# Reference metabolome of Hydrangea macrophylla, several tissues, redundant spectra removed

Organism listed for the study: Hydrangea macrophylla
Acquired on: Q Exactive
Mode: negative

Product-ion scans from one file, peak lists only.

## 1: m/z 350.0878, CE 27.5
144.0445	999
145.0480	49

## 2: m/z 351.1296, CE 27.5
59.0125	175
71.0125	149
72.9918	52
75.0074	178
85.0282	179
87.0074	70
89.0232	35
93.0334	44
95.0127	49
99.0075	107
101.0596	999
113.0233	197
133.0286	66
135.0440	32
191.0555	55
249.0612	142
351.1293	534

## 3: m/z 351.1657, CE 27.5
59.0125	389
71.0125	211
73.0282	795
85.0282	79
89.0231	111
93.0332	26
99.0075	26
101.0232	160
113.0232	80
119.0340	47
127.0752	30
133.0284	53
161.0448	54
173.0440	31
191.0552	45
277.1292	58
333.1554	38
351.1658	999

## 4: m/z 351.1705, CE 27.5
59.0125	104
71.0126	15
78.0122	12
85.0283	12
96.9587	27
103.0108	10
121.1014	98
124.0654	11
162.9017	12
171.1018	200
192.9581	22
229.0483	24
231.2108	17
275.2019	187
293.2122	144
294.2163	19
315.1938	15
351.1704	999

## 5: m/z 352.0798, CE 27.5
124.0155	74
125.0235	33
134.0364	83
135.0441	999
136.0471	44
137.0233	35
150.0312	47
151.0390	126
161.0234	54
179.0340	275
191.0553	58

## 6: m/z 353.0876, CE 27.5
85.0282	98
93.0332	35
135.0441	32
191.0553	999
192.0586	39

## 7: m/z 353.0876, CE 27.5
85.0282	73
191.0552	999
192.0584	34

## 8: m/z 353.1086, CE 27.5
59.0124	387
71.0125	377
73.0282	363
83.0490	141
85.0283	152
87.0076	207
89.0234	264
93.0333	753
99.0076	97
101.0230	169
111.0440	269
113.0232	118
137.0233	172
155.0341	138
173.0447	999
191.0550	172
291.1079	126
353.1085	343

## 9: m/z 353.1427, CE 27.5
58.9947	173
59.0125	74
85.0105	36
85.0282	38
102.9847	999
120.9953	152
137.0963	155
163.0054	36
163.1119	57
191.0554	302
223.1156	410
224.1186	37

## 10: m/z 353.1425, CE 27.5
58.9947	181
59.0124	67
85.0283	35
102.9847	999
120.9953	142
124.0151	46
134.0367	44
135.0442	619
136.0474	579
137.0962	94
151.0392	86
152.0422	55
163.1119	62
179.0341	152
180.0375	161
191.0553	288
223.1155	577
224.1190	46

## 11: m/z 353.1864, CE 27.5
55.9292	20
59.0124	111
65.9706	19
85.0956	19
118.9932	20
171.1019	148
191.0553	99
277.2173	163
295.2276	258
353.1858	999

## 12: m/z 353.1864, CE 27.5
59.0124	82
95.0492	31
113.0961	19
191.0547	72
195.1379	132
225.0168	20
238.0729	16
243.9988	21
271.2284	36
277.2164	106
295.2277	506
296.2321	43
314.0780	19
317.2090	59
353.1860	999

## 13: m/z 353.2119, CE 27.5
163.1119	945
164.1153	47
177.0912	759
178.0946	38
353.2118	999

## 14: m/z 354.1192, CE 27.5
59.0124	134
69.0332	328
79.0176	410
84.0441	476
93.0332	133
100.0391	999
110.0600	382
122.0238	135
123.0441	266
127.0391	334
136.0757	191
154.0500	482
178.0863	153
180.0658	420
186.0762	408
191.0554	300
230.0665	255
354.1190	616

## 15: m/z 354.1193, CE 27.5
69.0332	221
71.0125	559
73.0281	134
95.0125	52
115.0025	999
123.0440	60
124.0394	65
146.0602	151
164.0708	155
174.0551	99
180.0657	75
191.0554	68
202.0865	99
206.0816	902
207.0852	57
238.1080	588
310.1296	374
354.1192	556

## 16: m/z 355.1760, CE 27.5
71.0123	89
97.0645	155
109.0648	114
111.0802	94
123.0801	112
125.0598	105
125.0961	735
137.0600	90
139.0754	118
143.0704	193
167.0706	145
171.1020	149
183.0656	177
183.1015	104
187.0967	645
201.1124	999
337.1652	416
355.1759	424

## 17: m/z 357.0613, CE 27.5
121.0284	999
122.0318	32
181.0650	68
225.0552	66
313.0714	78
357.0614	338

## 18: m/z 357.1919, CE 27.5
69.0332	158
109.0647	255
123.0805	71
125.0962	55
136.0155	78
137.0598	72
138.0313	52
139.0756	65
141.0546	74
151.0391	111
167.0705	999
171.1017	444
185.0087	61
185.0809	73
201.1124	300
229.1074	71
321.1704	197
339.1809	52

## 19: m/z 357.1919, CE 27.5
71.0128	48
109.0647	246
121.0649	70
123.0804	129
125.0961	86
137.0597	122
138.0313	47
139.0753	59
141.0549	74
167.0705	999
168.0737	44
171.1017	436
185.0811	80
201.1126	466
229.1077	96
303.1601	62
321.1704	351
339.1812	89

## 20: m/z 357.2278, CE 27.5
59.0125	28
84.0203	61
95.0488	15
97.0283	45
97.0646	65
99.0432	15
107.0854	14
123.0804	19
141.0912	38
163.1120	21
171.1017	20
181.1222	17
187.0967	49
195.1384	67
201.1125	27
225.1487	21
241.1431	19
357.2280	999

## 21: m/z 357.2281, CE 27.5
57.0331	49
59.0124	42
83.0491	62
84.0205	81
95.0492	57
97.0646	48
123.0439	42
125.0959	120
171.1018	526
193.1226	115
201.1122	151
225.1489	153
243.1599	66
251.1659	56
269.1758	181
289.1822	64
339.2173	53
357.2280	999

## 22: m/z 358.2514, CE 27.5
62.2646	289
70.6150	999
128.1366	335
135.1615	297

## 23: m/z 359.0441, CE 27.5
71.0488	54
117.0546	361
133.0284	126
135.0441	88
161.0234	999
162.0269	43
171.1017	36
179.0341	107
258.9917	102
279.0871	270
359.0409	105

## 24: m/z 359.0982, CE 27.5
59.0125	44
70.0879	34
72.9918	93
123.0441	61
135.0442	999
136.0474	38
138.0316	35
153.0549	62
179.0339	53
191.0550	48
197.0446	188
297.0970	53
359.0986	127

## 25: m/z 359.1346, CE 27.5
59.0125	212
71.0125	159
85.0282	35
87.0075	61
89.0231	126
101.0232	78
109.0647	184
113.0232	52
119.0338	39
132.0291	61
135.0804	570
153.0910	438
197.0449	33
197.0811	999
198.0847	46
359.1348	302

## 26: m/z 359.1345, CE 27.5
59.0125	39
99.0438	65
135.0805	46
153.0911	342
197.0811	999
198.0847	47
239.0916	80

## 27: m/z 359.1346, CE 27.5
59.0125	120
71.0125	80
85.0282	32
89.0230	39
113.0230	41
153.0912	999
154.0947	50
197.0812	569
239.0921	39

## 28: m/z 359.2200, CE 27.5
59.0124	239
277.2169	999
278.2205	78
359.2202	183

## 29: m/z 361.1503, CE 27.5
59.0125	118
71.0126	95
73.0282	42
85.0282	43
87.0076	38
89.0232	48
93.0333	39
101.0232	40
113.0234	55
137.0962	169
155.1068	999
156.1100	35
181.0863	47
191.0549	41
199.0969	885
200.1002	35
241.1079	61
281.0658	42

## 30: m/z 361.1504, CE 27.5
137.0961	109
155.1068	999
156.1102	36
199.0968	857
200.1003	40
241.1078	58

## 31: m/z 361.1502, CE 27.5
59.0125	57
71.0125	38
89.0231	32
137.0961	129
155.1068	785
199.0968	999
200.1005	51
241.1077	47

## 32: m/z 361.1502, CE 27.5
113.0233	32
137.0961	95
155.1068	776
199.0968	999
200.0993	45
241.1074	43

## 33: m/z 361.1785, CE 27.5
59.0125	999
61.9869	200
69.8793	786
71.0124	611
100.8549	173
109.0647	222
121.0273	173
158.9893	154
174.9915	268
202.9274	163
202.9868	382
207.1032	305
217.0018	410
277.0389	419
279.1967	305
301.1782	228
345.1002	207
361.1803	170

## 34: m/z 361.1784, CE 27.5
59.0126	999
71.0125	659
83.0492	279
85.0280	276
137.0963	530
139.1121	513
169.1214	280
171.1026	276
187.7966	327
201.1125	405
202.9874	440
207.1015	362
215.1280	542
215.8521	312
225.1129	713
229.1447	289
307.1908	393
325.2017	508

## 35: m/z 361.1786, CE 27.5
59.0125	999
61.9870	273
71.0124	550
109.0643	247
137.0959	179
139.1116	178
160.9756	210
174.9915	420
201.1120	195
202.9865	570
207.1029	185
215.1271	383
217.0026	341
225.1138	340
307.1902	311
315.1961	435
325.2017	278
327.2214	203

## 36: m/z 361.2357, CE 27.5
59.0125	205
279.2327	999
280.2362	84
361.2357	154

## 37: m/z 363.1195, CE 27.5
59.0125	271
71.0126	194
82.0285	410
85.0283	156
89.0232	128
101.0232	139
113.0233	167
122.0602	69
136.0394	257
164.0343	482
194.0452	294
195.0524	73
196.0608	281
257.1302	96
267.0718	161
287.1035	999
331.0930	379
363.1244	121

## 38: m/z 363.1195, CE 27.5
59.0125	66
71.0126	54
74.9897	108
82.0286	304
87.0077	48
122.0599	59
136.0394	262
136.9904	61
141.0912	71
164.0344	369
194.0451	215
195.0523	55
196.0608	251
244.0960	68
271.0718	50
287.1035	999
288.1071	74
331.0933	341

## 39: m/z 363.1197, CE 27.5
58.9947	141
59.0125	79
71.0127	54
74.9897	272
82.0285	288
87.0074	126
123.0805	72
136.0394	218
136.9903	185
141.0911	181
164.0343	333
194.0451	218
195.0531	57
196.0607	266
270.0766	57
287.1035	999
288.1075	81
331.0931	404

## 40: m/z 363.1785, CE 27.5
59.0125	65
96.9591	64
135.0808	38
137.0961	76
141.0911	682
153.0913	59
155.1068	999
156.1105	50
171.1017	237
193.0837	101
195.0998	95
199.0968	845
200.1001	43
203.0684	289
221.0789	893
239.0897	160
335.1839	50
363.1792	588

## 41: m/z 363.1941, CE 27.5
56.9316	53
57.0332	103
82.9296	52
88.9728	54
125.0953	54
201.1126	476
213.1121	273
279.2571	50
290.0960	49
309.2069	86
327.2174	999

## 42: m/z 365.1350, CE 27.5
71.0125	21
72.0078	105
74.0234	123
101.0232	29
116.0494	497
142.0652	151
159.0917	137
160.0395	112
203.0819	681
204.0854	36
365.1348	999

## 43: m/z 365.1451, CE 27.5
59.0125	61
71.0125	47
73.0281	36
85.0282	58
101.0596	999
113.0233	55
263.0768	50
365.1443	199

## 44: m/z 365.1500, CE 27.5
59.0125	153
81.0331	54
97.0646	55
125.0960	95
137.0961	78
163.1122	78
185.1176	57
201.0253	52
207.1007	57
209.1174	433
231.1000	251
245.1915	130
267.0768	452
289.1811	290
291.1969	166
307.1912	169
329.1726	60
365.1501	999

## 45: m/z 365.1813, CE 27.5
59.0125	219
71.0125	182
72.9917	26
73.0281	44
75.0074	23
83.0125	33
85.0282	92
87.0077	35
89.0230	70
99.0077	50
101.0232	125
113.0232	91
115.0753	95
139.1119	30
157.1225	37
185.1173	73
203.1276	88
365.1816	999

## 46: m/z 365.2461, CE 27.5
59.0124	999
60.9961	230
147.8505	253
175.8821	278
229.2011	277
283.2651	330
295.9891	252
351.1449	313

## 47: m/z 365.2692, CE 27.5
59.0125	15
70.1022	13
155.1430	9
165.1275	27
181.1223	16
199.1332	296
200.1366	20
347.2591	51
365.2693	999

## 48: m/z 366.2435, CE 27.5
59.0125	22
132.0444	28
146.0601	38
148.0758	541
149.0795	25
366.2434	999

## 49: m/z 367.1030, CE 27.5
59.0125	88
67.0176	92
71.0125	74
85.0281	61
87.0076	90
93.0333	538
111.0440	84
117.0340	33
134.0362	283
137.0232	62
146.0601	39
155.0336	52
173.0447	999
174.0480	40
191.0553	947
192.0583	39
193.0497	204
367.1028	67

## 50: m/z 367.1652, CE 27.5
59.0125	159
97.8972	31
111.0803	95
121.0283	66
169.1226	46
197.1172	405
198.1215	34
211.1335	43
219.0994	61
269.0797	115
291.1965	98
302.1337	38
309.2073	333
331.1895	36
351.9160	32
367.1653	999

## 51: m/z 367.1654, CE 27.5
59.0126	91
69.0333	31
97.0285	30
109.0647	27
111.0802	107
137.0959	43
171.1017	81
193.0836	30
197.1176	299
211.1339	43
219.0992	84
262.1190	46
291.1961	110
293.2102	89
309.2065	440
310.2114	37
331.1886	85
367.1650	999

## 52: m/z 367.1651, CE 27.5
59.0124	60
83.0490	112
113.0961	89
137.0962	190
139.1120	50
155.1069	118
171.1016	162
173.0729	46
193.0843	63
193.1224	61
225.0552	32
229.0606	56
291.1964	175
293.2119	351
309.2068	317
310.2100	35
331.1887	225
367.1656	999

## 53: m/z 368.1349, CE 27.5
59.0125	74
67.0176	33
69.0332	999
85.0282	32
128.0345	37
174.0553	56
178.0866	39
191.0553	45
324.1451	141
368.1346	354

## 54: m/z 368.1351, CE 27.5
59.0125	202
69.0332	245
73.0281	136
85.0282	65
95.0125	55
124.0393	58
128.0344	114
130.0652	59
146.0601	167
164.0706	198
174.0553	163
178.0861	69
191.0555	51
206.0816	999
238.1081	321
324.1451	379
336.1089	52
368.1347	775

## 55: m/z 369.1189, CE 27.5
55.0175	39
59.0124	37
69.0332	999
71.0124	36
97.0283	183
99.0075	250
141.0182	80
185.0083	430
191.0556	48
369.1191	71

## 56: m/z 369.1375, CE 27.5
58.9947	163
59.0125	38
102.9847	999
163.0063	61

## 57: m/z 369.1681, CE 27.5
59.0125	133
69.0332	269
71.0125	90
85.0282	169
87.0073	81
93.0334	75
97.0282	45
99.0077	81
109.0282	62
135.0440	44
136.0156	51
137.0233	999
151.0389	44
154.0262	79
171.0296	61
173.0448	75
185.0081	111
191.0553	600

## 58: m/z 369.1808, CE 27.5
121.0286	34
177.1276	31
182.0217	33
195.1385	34
249.2221	32
262.1195	41
272.0699	50
277.1818	32
293.2122	778
294.2172	70
311.2225	973
312.2258	91
315.1955	43
333.2045	560
334.2060	45
369.1816	999

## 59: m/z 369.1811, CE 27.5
59.0126	74
71.0125	35
71.0279	37
121.0285	56
139.1123	32
171.1012	91
197.1179	33
211.1324	73
233.1165	44
236.1034	45
262.1183	59
269.0813	49
277.1827	44
293.2115	74
309.2070	51
311.2225	331
331.1889	168
369.1814	999

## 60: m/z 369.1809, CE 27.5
59.0124	55
70.8817	25
70.8849	27
127.1121	26
139.1120	79
171.1017	258
185.1175	43
193.0843	24
201.1125	46
229.0485	66
243.0633	25
277.1809	53
293.2123	66
295.1906	35
311.2225	397
312.2294	32
315.1945	29
369.1808	999

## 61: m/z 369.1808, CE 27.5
59.0124	49
71.0125	90
125.9918	33
165.0158	41
221.0791	35
222.0868	930
223.0909	54
254.0773	140
258.0511	118
277.1805	318
293.2116	69
295.1920	175
311.2225	419
312.2249	34
333.2045	999
334.2076	102
369.1794	272

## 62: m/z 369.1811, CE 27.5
59.0126	74
71.0125	35
71.0279	37
121.0285	56
139.1123	32
171.1012	91
197.1179	33
211.1324	73
233.1165	44
236.1034	45
262.1183	59
269.0813	49
277.1827	44
293.2115	74
309.2070	51
311.2225	331
331.1889	168
369.1814	999

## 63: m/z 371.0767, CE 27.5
121.0283	999
122.0317	34
179.0341	101
371.0765	118

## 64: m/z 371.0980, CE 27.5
57.0332	77
59.0125	133
71.0125	159
75.0074	415
85.0282	176
87.0075	125
89.0230	56
99.0076	69
117.0335	55
129.0183	213
134.0363	622
149.0598	58
159.0289	58
175.0394	63
177.0396	999
193.0498	710
195.0503	879
371.0979	828

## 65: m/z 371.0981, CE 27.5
59.0125	128
69.0332	35
71.0125	86
89.0231	75
95.0490	286
101.0232	63
111.0076	214
113.0232	37
119.0340	37
121.0284	999
121.0646	45
122.0317	37
123.0441	278
139.0026	188
149.0235	33
165.0548	374
181.0499	44
371.0981	308

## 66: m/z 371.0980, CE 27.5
57.0332	77
59.0125	133
71.0125	159
75.0074	415
85.0282	176
87.0075	125
89.0230	56
99.0076	69
117.0335	55
129.0183	213
134.0363	622
149.0598	58
159.0289	58
175.0394	63
177.0396	999
193.0498	710
195.0503	879
371.0979	828

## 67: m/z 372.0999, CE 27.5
127.0754	61
243.0213	97
246.0769	48
357.0770	999
358.0800	98
372.1003	917

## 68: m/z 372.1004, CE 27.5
243.0212	91
246.0768	56
357.0770	992
358.0805	92
372.1003	999

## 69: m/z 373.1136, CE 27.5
59.0125	766
69.0332	530
71.0125	443
85.0282	77
89.0231	698
93.0332	155
97.0282	864
101.0232	277
113.0232	199
119.0338	364
123.0441	171
143.0341	77
149.0598	617
161.0443	57
167.0704	189
179.0551	136
193.0498	999
373.1138	402

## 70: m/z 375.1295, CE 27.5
59.0125	374
69.0333	623
71.0125	213
85.0282	40
87.0077	37
89.0232	218
95.0490	215
99.0440	100
101.0233	101
107.0491	109
113.0233	312
119.0340	80
125.0598	41
151.0754	85
169.0862	249
213.0762	999
214.0799	58
375.1295	579

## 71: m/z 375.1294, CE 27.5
59.0125	662
69.0332	999
70.9239	46
71.0125	420
85.0281	91
89.0231	410
95.0488	128
99.0438	101
101.0232	248
113.0232	202
119.0338	188
121.0648	173
125.0598	71
143.0340	58
151.0755	376
169.0862	81
195.0654	218
375.1295	387

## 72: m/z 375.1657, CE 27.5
58.0046	43
59.0125	999
71.0125	715
72.9918	80
73.0283	81
83.0127	62
85.0282	189
87.0074	43
89.0231	723
95.0126	66
101.0232	558
113.0233	270
119.0338	371
143.0339	48
161.0445	57
179.0551	71
357.1546	114
375.1656	867

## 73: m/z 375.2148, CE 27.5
59.0125	511
95.0491	46
109.0647	48
121.1012	272
171.1017	480
183.1382	139
217.0028	112
231.2113	39
267.1208	47
275.2013	835
276.2042	65
278.1130	77
293.2121	999
294.2158	107
315.1938	577
316.1973	55
359.1841	62
375.2104	327

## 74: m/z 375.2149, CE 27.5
57.0333	46
59.0125	364
113.0960	253
121.0648	31
121.1011	40
171.1016	134
217.0025	65
275.2017	164
293.2120	999
294.2157	88
315.1937	994
316.1974	76
375.2140	96
